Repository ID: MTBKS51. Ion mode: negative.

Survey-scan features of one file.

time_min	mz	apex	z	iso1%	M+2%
5.21	353.106	4.2e1	-	-	-
5.21	517.151	1.6e1	-	-	-
5.21	146.944	1.5e1	-	-	-
5.21	178.066	7.1e0	-	-	-
5.22	137.011	4.4e1	-	-	-
5.22	102.952	2.8e1	-	-	-
5.22	249.137	1.6e1	-	-	-
5.23	579.127	9.1e0	-	-	-
5.23	454.194	9.1e0	-	-	-
5.23	349.199	8.1e0	-	-	-
5.23	206.980	1.8e1	-	-	-
5.23	173.873	1.3e1	-	-	-
5.23	565.191	1.1e1	-	-	-
5.23	183.017	1.0e1	-	-	-
5.23	815.252	7.1e0	-	-	-
5.24	583.237	1.4e1	-	-	-
5.25	535.313	2.6e1	1	41	-
5.25	144.930	9.6e0	-	-	-
5.26	164.051	1.3e1	-	-	-
5.26	776.239	5.1e0	-	-	-
5.27	121.032	4.7e1	-	-	-
5.27	795.295	1.3e1	-	-	-
5.27	847.248	1.2e1	-	-	-
5.28	115.009	7.1e0	-	-	-
5.29	500.163	7.1e1	-	-	-
5.29	501.169	6.7e1	1	29	-
5.29	724.214	1.4e1	-	-	-
5.29	102.950	2.2e1	-	-	-
5.29	518.019	1.2e1	-	-	-
5.31	577.002	4.9e1	-	-	-
5.31	313.127	3.4e1	-	-	-
5.31	178.984	1.5e1	-	-	-
5.31	633.259	9.1e0	-	-	-
5.32	678.158	3.5e1	-	-	-
5.32	807.300	9.6e0	-	-	-
5.33	535.147	2.8e1	-	-	-
5.33	183.020	1.5e1	-	-	-
5.33	1183.354	5.1e0	-	-	-
5.34	923.305	1.3e1	-	-	-
5.34	615.242	1.2e1	-	-	-
5.34	854.297	1.1e1	-	-	-
5.34	195.068	1.6e1	-	-	-
5.34	162.991	1.1e1	-	-	-
5.35	759.250	6.0e1	-	-	-
5.35	137.013	4.1e1	-	-	-
5.35	635.069	1.4e1	-	-	-
5.35	415.204	1.2e1	-	-	-
5.36	837.327	6.5e1	-	-	-
5.36	468.051	3.1e1	-	-	-
5.36	540.035	1.8e1	-	-	-
5.36	100.939	9.7e0	-	-	-
5.36	811.295	6.1e0	-	-	-
5.39	757.232	5.0e1	1	47	-
5.39	679.158	1.7e1	-	-	-
5.39	133.022	1.5e1	-	-	-
5.39	162.989	1.5e1	-	-	-
5.39	145.933	7.1e0	-	-	-
5.40	704.260	2.7e1	-	-	-
5.40	761.271	2.2e1	-	-	-
5.40	895.326	5.6e0	-	-	-
5.40	799.225	4.5e1	-	-	-
5.40	758.245	2.4e1	-	-	-
5.40	206.976	2.3e1	-	-	-
5.41	103.922	1.8e1	-	-	-
5.41	146.944	1.8e1	-	-	-
5.41	955.359	6.9e0	-	-	-
5.42	385.159	5.2e1	-	-	-
5.42	179.114	3.9e1	-	-	-
5.44	621.137	1.8e1	-	-	-
5.44	100.933	1.1e1	-	-	-
5.45	1236.274	6.0e1	1	102	-
5.45	613.159	5.2e1	-	-	-
5.45	367.109	4.8e1	-	-	-
5.45	717.101	4.1e1	-	-	-
5.45	695.088	2.8e1	-	-	-
5.45	759.249	2.6e1	-	-	-
5.45	735.088	2.4e1	-	-	-
5.45	726.069	2.4e1	-	-	-
5.45	277.072	2.2e1	-	-	-
5.45	623.167	2.0e1	-	-	-
5.45	742.059	1.8e1	-	-	-
5.45	1031.257	1.1e1	-	-	-
5.45	707.135	2.8e1	-	-	-
5.45	295.091	1.8e1	-	-	-
5.45	224.065	1.2e1	-	-	-
5.45	173.874	1.1e1	-	-	-
5.45	178.845	8.1e0	-	-	-
5.46	689.106	2.0e1	-	-	-
5.46	134.991	1.3e1	-	-	-
5.46	763.039	1.1e1	-	-	-
5.47	732.100	3.4e1	-	-	-
5.47	146.941	1.4e1	-	-	-
5.47	112.989	1.4e1	-	-	-
5.47	574.152	1.2e1	-	-	-
5.47	507.116	8.1e0	-	-	-
5.48	387.146	2.6e1	-	-	-
5.49	118.992	1.0e1	-	-	-
5.49	681.374	8.1e0	-	-	-
5.51	537.328	1.0e1	-	-	-
5.51	262.863	1.1e1	-	-	-
5.52	678.131	2.6e1	-	-	-
5.52	178.985	1.3e1	-	-	-
5.52	569.097	6.1e0	-	-	-
5.55	257.130	1.8e1	-	-	-
5.56	758.248	3.2e1	-	-	-
5.56	431.110	1.7e1	-	-	-
5.56	535.317	3.6e1	-	-	-
5.56	593.182	3.2e1	-	-	-
5.57	102.949	2.9e1	-	-	-
5.57	112.987	1.2e1	-	-	-
5.58	757.253	5.2e1	-	-	-
5.58	633.280	7.1e0	-	-	-
5.59	757.242	5.2e1	-	-	-
5.59	134.993	1.8e1	-	-	-
5.60	174.881	9.3e0	-	-	-
5.61	579.336	8.1e0	-	-	-
5.62	162.987	1.9e1	-	-	-
5.62	691.110	1.8e1	-	-	-
5.62	173.877	1.4e1	-	-	-
5.62	145.933	1.3e1	-	-	-
5.62	760.281	8.1e0	-	-	-
5.62	675.185	6.1e0	-	-	-
5.63	146.940	1.7e1	-	-	-
5.64	102.953	2.2e1	-	-	-
5.64	523.348	2.0e1	-	-	-
5.64	471.186	1.2e1	-	-	-
5.65	103.924	1.5e1	-	-	-
5.65	621.372	9.1e0	-	-	-
5.65	805.290	8.1e0	-	-	-
5.66	678.156	2.6e1	-	-	-
5.66	112.991	1.2e1	-	-	-
5.66	190.926	9.1e0	-	-	-
5.66	524.369	8.1e0	-	-	-
5.67	519.310	1.0e1	-	-	-
5.67	187.856	5.1e0	-	-	-
5.68	206.979	2.0e1	-	-	-
5.69	181.128	2.4e1	-	-	-
5.70	753.247	1.0e1	-	-	-
5.70	719.254	6.1e0	-	-	-
5.72	631.261	8.1e0	-	-	-
5.73	577.159	2.3e1	-	-	-
5.73	183.017	1.5e1	-	-	-
5.73	577.333	8.1e0	-	-	-
5.73	521.341	2.1e1	-	-	-
5.73	641.082	1.1e1	-	-	-
5.74	103.927	1.4e1	-	-	-
5.74	730.061	1.2e1	-	-	-
5.74	494.105	9.1e0	-	-	-
5.75	601.266	2.8e1	-	-	-
5.75	613.156	2.7e1	-	-	-
5.75	787.250	2.6e1	-	-	-
5.75	809.037	1.3e1	-	-	-
5.75	118.997	8.1e0	-	-	-
5.75	745.070	7.1e0	-	-	-
5.76	853.022	2.0e1	-	-	-
5.76	675.133	1.3e1	-	-	-
5.76	753.090	1.0e1	-	-	-
5.76	647.251	9.5e0	-	-	-
5.76	615.178	6.1e0	-	-	-
5.77	690.088	3.6e1	-	-	-
5.77	707.136	3.0e1	-	-	-
5.77	1236.279	3.0e1	-	-	-
5.77	695.107	2.4e1	-	-	-
5.77	657.129	1.4e1	-	-	-
5.78	808.312	4.4e1	-	-	-
5.78	137.012	4.3e1	-	-	-
5.78	805.226	8.1e0	-	-	-
5.78	101.939	6.8e0	-	-	-
5.79	791.011	1.0e1	-	-	-
5.79	179.113	9.8e0	-	-	-
5.79	860.226	7.1e0	-	-	-
5.82	117.932	1.8e1	-	-	-
5.83	134.989	1.3e1	-	-	-
5.83	145.932	1.3e1	-	-	-
5.84	677.135	3.9e1	-	-	-
5.84	100.933	1.5e1	-	-	-
5.84	146.943	1.2e1	-	-	-
5.84	520.043	1.1e1	-	-	-
5.84	524.359	6.8e0	-	-	-
5.85	206.980	1.8e1	-	-	-
5.85	759.274	9.1e0	-	-	-
5.85	561.328	6.3e0	-	-	-
5.85	595.287	6.1e0	-	-	-
5.85	133.012	6.1e0	-	-	-
5.87	546.107	2.0e1	-	-	-
5.87	428.170	7.1e0	-	-	-
5.88	118.995	9.1e0	-	-	-
5.89	745.274	1.2e1	-	-	-
5.89	161.052	6.1e0	-	-	-
5.89	758.254	6.1e0	-	-	-
5.89	730.051	1.2e1	-	-	-
5.90	162.989	1.8e1	-	-	-
5.91	173.874	1.7e1	-	-	-
5.91	145.939	1.4e1	-	-	-
5.91	103.923	1.2e1	-	-	-
5.92	218.873	8.0e0	-	-	-
5.93	206.975	2.7e1	-	-	-
5.93	787.253	2.3e1	-	-	-
5.94	835.325	1.3e1	-	-	-
5.94	727.241	6.1e0	-	-	-
5.94	519.323	6.1e1	-	-	-
5.94	174.878	9.1e0	-	-	-
5.95	145.935	7.2e0	-	-	-
5.96	112.989	8.1e0	-	-	-
5.97	960.280	2.9e1	-	-	-
5.98	633.256	3.8e1	-	-	-
5.98	183.016	2.1e1	-	-	-
6.00	807.223	1.7e1	-	-	-
6.00	603.233	5.2e0	-	-	-
6.00	532.036	3.7e1	-	-	-
6.00	290.992	1.0e1	-	-	-
6.01	998.280	3.3e1	-	-	-
6.01	560.077	3.2e1	-	-	-
6.01	534.049	3.0e1	-	-	-
6.01	625.017	2.1e1	-	-	-
6.01	1003.349	1.7e1	-	-	-
6.01	226.883	1.6e1	-	-	-
6.01	179.886	1.3e1	-	-	-
6.02	577.030	7.1e1	-	-	-
6.02	977.207	4.1e1	-	-	-
6.02	474.090	3.9e1	-	-	-
6.02	152.898	2.7e1	-	-	-
6.02	999.311	1.5e1	-	-	-
6.02	986.229	1.5e1	-	-	-
6.03	546.081	6.4e1	-	-	-
6.03	578.039	4.7e1	1	25	-
6.03	1009.150	4.1e1	-	-	-
6.03	476.433	3.6e1	-	-	-
6.03	518.091	3.6e1	-	-	-
6.03	991.202	3.4e1	-	-	-
6.03	691.964	3.0e1	-	-	-
6.03	152.903	2.4e1	-	-	-
6.04	371.115	4.1e1	-	-	-
6.04	573.039	3.6e1	-	-	-
6.04	341.106	3.6e1	-	-	-
6.04	1007.152	3.6e1	-	-	-
6.04	548.036	3.4e1	-	-	-
6.04	571.030	3.1e1	-	-	-
6.04	476.755	3.1e1	-	-	-
6.04	691.099	1.5e1	-	-	-
6.04	530.052	1.3e1	-	-	-
6.04	562.092	1.3e1	-	-	-
6.05	478.857	3.8e1	-	-	-
6.05	429.097	1.1e1	-	-	-
6.06	757.260	7.1e0	-	-	-
6.07	430.126	5.5e1	-	-	-
6.07	479.969	1.7e1	-	-	-
6.07	645.262	1.3e1	-	-	-
6.08	592.170	5.5e1	-	-	-
6.08	206.981	1.4e1	-	-	-
6.09	562.066	1.2e1	-	-	-
6.10	103.924	1.5e1	-	-	-
6.10	134.991	1.5e1	-	-	-
6.10	133.012	6.1e0	-	-	-
6.11	603.329	1.3e1	-	-	-
6.11	101.024	5.1e0	-	-	-
6.13	144.924	1.2e1	-	-	-
6.13	112.987	7.4e0	-	-	-
6.14	102.952	2.8e1	-	-	-
6.14	640.108	1.8e1	-	-	-
6.14	162.985	1.7e1	-	-	-
6.14	501.296	8.1e0	-	-	-
6.15	225.117	3.4e1	-	-	-
6.15	677.127	2.0e1	-	-	-
6.15	145.932	1.3e1	-	-	-
6.15	171.884	6.9e0	-	-	-
6.16	178.979	1.4e1	-	-	-
6.16	523.338	6.2e0	-	-	-
6.16	571.263	1.3e1	-	-	-
6.16	146.946	1.2e1	-	-	-
6.16	529.273	7.1e0	-	-	-
6.17	561.338	1.9e1	-	-	-
6.17	100.936	1.7e1	-	-	-
6.17	103.920	1.3e1	-	-	-
6.17	615.250	8.1e0	-	-	-
6.18	521.333	3.3e1	-	-	-
6.18	677.141	2.5e1	-	-	-
6.18	183.013	1.6e1	-	-	-
6.19	127.945	7.3e0	-	-	-
6.21	619.328	2.2e1	-	-	-
6.21	114.937	8.1e0	-	-	-
6.21	263.868	7.1e0	-	-	-
6.22	690.098	3.3e1	-	-	-
6.22	691.107	2.6e1	-	-	-
6.22	206.977	2.8e1	-	-	-
6.22	218.871	1.5e1	-	-	-
6.22	533.312	6.1e0	-	-	-
6.23	607.369	1.2e1	-	-	-
6.23	112.990	8.1e0	-	-	-
6.24	262.861	1.4e1	-	-	-
6.24	101.943	6.7e0	-	-	-
6.25	736.109	1.5e1	-	-	-
6.26	118.997	1.1e1	-	-	-
6.27	146.938	1.6e1	-	-	-
6.27	352.853	1.1e1	-	-	-
6.27	822.318	6.1e0	-	-	-
6.31	593.179	3.1e1	-	-	-
6.31	183.020	1.8e1	-	-	-
6.31	118.935	7.1e0	-	-	-
6.31	611.186	6.1e0	-	-	-
6.32	691.095	1.7e1	-	-	-
6.32	210.958	6.1e0	-	-	-
6.33	679.137	6.1e0	-	-	-
6.33	615.277	3.5e1	1	38	-
6.34	659.275	2.6e1	-	-	-
6.34	561.329	2.1e1	-	-	-
6.34	341.128	7.1e0	-	-	-
6.35	100.933	1.8e1	-	-	-
6.35	145.932	1.3e1	-	-	-
6.35	174.882	8.4e0	-	-	-
6.36	173.872	1.1e1	-	-	-
6.37	438.028	3.3e1	-	-	-
6.37	676.277	1.8e1	-	-	-
6.37	162.902	7.1e0	-	-	-
6.38	393.029	1.7e1	-	-	-
6.38	745.259	6.1e0	-	-	-
6.38	117.931	1.8e1	-	-	-
6.38	733.149	7.1e0	-	-	-
6.39	640.121	6.2e1	-	-	-
6.39	561.328	1.7e1	-	-	-
6.39	146.939	1.3e1	-	-	-
6.40	206.971	2.2e1	-	-	-
6.40	492.113	2.2e1	-	-	-
6.40	501.322	7.9e0	-	-	-
6.40	647.298	6.7e0	-	-	-
6.41	183.016	2.1e1	-	-	-
6.41	143.037	5.1e0	-	-	-
6.43	545.337	1.5e1	-	-	-
6.43	217.868	1.1e1	-	-	-
6.44	675.270	2.9e1	-	-	-
6.44	605.363	2.9e1	-	-	-
6.44	145.937	1.3e1	-	-	-
6.44	133.018	7.1e0	-	-	-
6.44	114.937	6.1e0	-	-	-
6.45	521.321	1.0e1	-	-	-
6.45	571.293	8.1e0	-	-	-
6.46	476.131	1.1e1	-	-	-
6.47	631.243	1.0e1	-	-	-
6.49	623.191	3.7e1	-	-	-
6.51	178.980	1.8e1	-	-	-
6.51	134.990	1.6e1	-	-	-
6.51	563.363	1.1e1	-	-	-
6.51	112.991	9.1e0	-	-	-
6.53	173.873	1.4e1	-	-	-
6.54	206.979	2.5e1	-	-	-
6.54	146.941	2.3e1	-	-	-
6.54	145.934	1.9e1	-	-	-
6.54	118.937	7.1e0	-	-	-
6.55	789.274	1.3e1	-	-	-
6.56	102.951	3.2e1	-	-	-
6.56	262.866	1.4e1	-	-	-
6.58	471.197	4.7e1	-	-	-
6.58	100.937	1.9e1	-	-	-
6.60	603.344	5.0e1	1	36	-
6.60	545.333	9.1e0	-	-	-
6.60	101.942	1.0e1	-	-	-
6.60	730.038	5.1e0	-	-	-
6.61	162.990	1.8e1	-	-	-
6.62	100.934	2.0e1	-	-	-
6.62	112.990	9.1e0	-	-	-
6.63	438.034	8.1e0	-	-	-
6.64	561.346	1.3e1	-	-	-
6.64	794.348	6.1e0	-	-	-
6.65	183.021	1.5e1	-	-	-
6.65	731.043	5.7e0	-	-	-
6.66	144.927	1.5e1	-	-	-
6.66	179.109	1.2e1	-	-	-
6.66	228.165	9.6e0	-	-	-
6.67	605.368	1.2e1	-	-	-
6.67	573.314	8.1e0	-	-	-
6.68	178.982	1.2e1	-	-	-
6.69	619.334	1.3e1	-	-	-
6.69	144.920	1.2e1	-	-	-
6.69	633.261	6.1e0	-	-	-
6.70	601.274	2.6e1	-	-	-
6.70	543.325	1.5e1	-	-	-
6.70	341.113	8.1e0	-	-	-
6.70	651.323	8.1e0	-	-	-
6.71	645.261	3.2e1	1	34	-
6.71	506.121	2.8e1	-	-	-
6.71	605.337	1.3e1	-	-	-
6.72	507.111	7.8e0	-	-	-
6.73	534.072	2.5e1	-	-	-
6.75	603.347	3.9e1	-	-	-
6.75	118.932	6.1e0	-	-	-
6.77	144.927	1.4e1	-	-	-
6.77	125.876	9.1e0	-	-	-
6.79	647.289	8.1e0	-	-	-
6.80	145.932	1.7e1	-	-	-
6.81	206.978	2.9e1	-	-	-
6.81	187.855	8.9e0	-	-	-
6.82	118.995	1.1e1	-	-	-
6.82	102.952	3.1e1	-	-	-
6.83	190.934	1.4e1	-	-	-
6.85	115.924	3.9e1	-	-	-
6.85	103.923	1.9e1	-	-	-
6.85	114.934	6.1e0	-	-	-
6.86	134.897	9.6e0	-	-	-
6.87	162.987	1.8e1	-	-	-
6.87	178.981	1.8e1	-	-	-
